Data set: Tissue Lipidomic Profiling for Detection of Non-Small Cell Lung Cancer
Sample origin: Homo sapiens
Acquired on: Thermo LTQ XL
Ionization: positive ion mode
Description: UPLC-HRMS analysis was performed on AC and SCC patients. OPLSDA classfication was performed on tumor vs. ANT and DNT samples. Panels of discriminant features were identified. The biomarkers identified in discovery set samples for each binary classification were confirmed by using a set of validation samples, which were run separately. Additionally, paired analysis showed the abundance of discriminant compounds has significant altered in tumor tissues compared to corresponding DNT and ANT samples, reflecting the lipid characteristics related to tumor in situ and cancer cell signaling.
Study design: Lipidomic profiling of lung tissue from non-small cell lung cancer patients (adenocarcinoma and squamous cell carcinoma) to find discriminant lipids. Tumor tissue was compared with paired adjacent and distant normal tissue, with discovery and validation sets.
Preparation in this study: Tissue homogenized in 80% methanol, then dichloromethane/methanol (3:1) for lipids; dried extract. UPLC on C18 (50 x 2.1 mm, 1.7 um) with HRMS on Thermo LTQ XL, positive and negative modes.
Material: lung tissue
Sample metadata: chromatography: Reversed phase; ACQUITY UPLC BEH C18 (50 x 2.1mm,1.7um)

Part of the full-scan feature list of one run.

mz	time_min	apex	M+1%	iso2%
664.5260	5.27	5.8e6	45	-
652.5495	5.27	1.5e6	-	-
803.5381	5.27	1.5e6	-	-
747.6008	5.27	1.4e6	-	-
872.6169	5.29	1.9e6	-	-
905.5836	5.29	9.4e5	-	-
781.9702	5.29	9.0e5	-	-
195.8902	5.29	9.0e5	-	-
814.5370	5.31	1.2e6	-	-
388.3935	5.31	1.0e6	-	-
551.4940	5.31	7.6e5	-	-
290.2685	5.31	6.4e5	-	-
782.4930	5.33	2.0e6	-	-
195.6393	5.33	1.7e6	-	-
783.1698	5.33	1.1e6	-	-
415.2111	5.33	1.1e6	-	-
514.5102	5.33	5.6e5	-	-
750.5058	5.35	1.2e6	-	-
820.5238	5.35	7.7e5	-	-
784.5118	5.37	5.0e6	56	-
826.6000	5.37	9.5e5	-	-
663.5148	5.37	8.5e5	-	-
226.1800	5.37	7.4e5	-	-
816.5898	5.39	7.5e6	58	-
782.6288	5.39	2.9e6	-	-
318.3001	5.39	1.5e6	-	-
539.5227	5.39	8.8e5	-	-
369.4283	5.39	7.4e5	-	-
494.5662	5.39	6.8e5	-	-
810.5272	5.40	5.7e6	55	20
855.5681	5.40	1.9e6	-	-
453.3248	5.40	1.6e6	-	-
167.0126	5.40	1.3e6	-	-
788.5474	5.40	1.3e6	-	-
384.3342	5.40	7.4e5	-	-
714.5421	5.42	4.8e6	48	-
130.1590	5.42	1.5e6	-	-
775.5666	5.42	1.2e6	-	-
608.5009	5.42	1.0e6	-	-
857.5149	5.42	9.9e5	-	-
100.2847	5.42	9.1e5	-	-
624.3897	5.42	6.8e5	-	-
102.1281	5.44	2.5e6	-	-
114.0915	5.44	1.2e6	-	-
623.3854	5.44	9.8e5	-	-
122.0713	5.44	9.4e5	-	-
798.5286	5.44	8.7e5	-	-
272.2584	5.44	7.6e5	-	-
818.5989	5.44	6.6e5	-	-
119.1068	5.44	6.5e5	-	-
386.3524	5.44	5.5e5	-	-
740.5578	5.46	8.4e6	55	-
790.5365	5.46	4.1e6	56	-
442.4000	5.46	2.8e6	-	-
296.2581	5.46	1.5e6	-	-
284.2946	5.46	1.0e6	-	-
771.5164	5.46	6.5e5	-	-
715.5099	5.48	5.2e6	-	-
102.0917	5.48	4.7e6	-	-
402.1822	5.48	2.3e6	34	-
776.5584	5.48	2.0e6	-	-
651.5348	5.48	1.9e6	62	-
228.1956	5.48	1.8e6	-	-
928.5888	5.48	1.8e6	57	-
280.2631	5.48	1.6e6	-	-
776.5209	5.48	1.4e6	-	-
829.6778	5.48	1.3e6	-	-
134.0712	5.48	5.8e5	-	-
452.3213	5.50	4.6e6	-	-
406.3289	5.50	4.1e6	27	-
172.2058	5.50	1.1e6	-	-
735.5001	5.50	1.0e6	-	-
709.6446	5.50	1.0e6	-	-
883.5306	5.50	9.4e5	-	-
428.3845	5.50	8.3e5	-	-
179.6318	5.50	7.4e5	-	-
291.2163	5.50	6.9e5	-	-
597.4867	5.50	6.3e5	-	-
311.3134	5.50	5.8e5	-	-
195.1226	5.50	5.1e5	-	-
607.3905	5.52	6.9e6	45	-
624.4166	5.52	2.5e6	-	-
124.0870	5.52	1.9e6	-	-
665.4429	5.52	1.7e6	-	-
638.4314	5.52	8.7e5	-	-
869.5513	5.52	7.7e5	-	-
398.2317	5.52	6.4e5	-	-
148.0867	5.52	6.3e5	-	-
778.5351	5.54	8.6e6	47	-
756.6099	5.54	4.4e6	26	-
760.5630	5.54	2.3e6	-	-
908.6153	5.54	1.0e6	-	-
275.2578	5.54	9.3e5	-	-
914.5725	5.54	8.2e5	-	-
624.5058	5.54	7.1e5	-	-
230.2477	5.54	6.8e5	-	-
756.6257	5.56	4.1e6	-	-
389.3045	5.56	1.7e6	-	-
443.4204	5.56	1.4e6	-	-
149.0232	5.56	1.3e6	-	-
